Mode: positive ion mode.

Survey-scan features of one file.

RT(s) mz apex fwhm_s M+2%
1069 192.986 6.0e1 2 -
1069 117.966 4.8e1 3 -
1069 103.511 4.6e1 2 -
1070 243.893 1.6e2 4 -
1070 284.920 6.4e1 4 -
1070 182.977 3.4e2 3 -
1071 201.014 1.1e2 17 -
1071 270.898 9.0e1 7 -
1071 165.990 6.8e1 5 -
1071 282.920 1.1e2 6 -
1072 254.924 5.5e1 6 -
1073 241.891 4.7e2 6 -
1073 213.897 9.1e1 4 -
1073 133.936 5.0e1 4 -
1074 131.936 1.1e2 3 -
1075 169.985 6.1e1 9 -
1075 111.984 1.0e2 4 -
1075 185.989 5.6e1 8 -
1076 182.987 2.4e2 6 -
1076 128.957 1.4e2 20 -
1076 303.893 8.0e1 8 -
1076 158.966 2.9e2 18 -
1076 110.022 2.2e2 16 -
1077 111.979 1.0e2 16 -
1077 147.973 6.4e1 14 -
1077 453.796 6.4e1 11 -
1077 275.895 5.3e1 12 -
1078 130.972 1.8e2 19 -
1078 408.797 8.2e1 16 -
1078 259.894 5.5e1 4 -
1078 258.894 1.7e2 23 -
1079 172.000 4.6e1 9 -
1079 139.969 9.2e1 27 -
1079 159.975 7.3e1 20 -
1079 114.972 6.5e1 20 -
1080 154.998 2.2e2 20 -
1080 141.960 7.4e2 48 -
1081 142.968 8.9e1 15 -
1081 185.994 5.6e1 6 -
1083 113.965 6.2e2 27 -
1083 287.897 1.4e2 14 -
1084 363.797 8.9e1 9 -
1087 143.968 4.6e1 6 -
1088 246.872 1.8e2 19 -
1089 128.956 7.3e1 18 -
1090 186.967 5.7e1 15 -
1091 142.967 6.9e1 9 -
1095 159.978 5.2e1 3 -
1102 142.968 5.6e1 7 -
1103 158.968 8.8e1 21 -
1104 246.868 5.8e1 7 -
1105 258.897 5.7e1 4 -
1108 142.966 4.8e1 3 -
1108 246.873 4.7e1 5 -
1113 130.972 4.6e1 17 -
1118 139.969 5.0e1 20 -
1119 158.968 5.7e1 21 -
1122 118.946 5.1e1 18 -
1131 118.948 5.9e1 24 -
1146 113.970 5.8e1 6 -
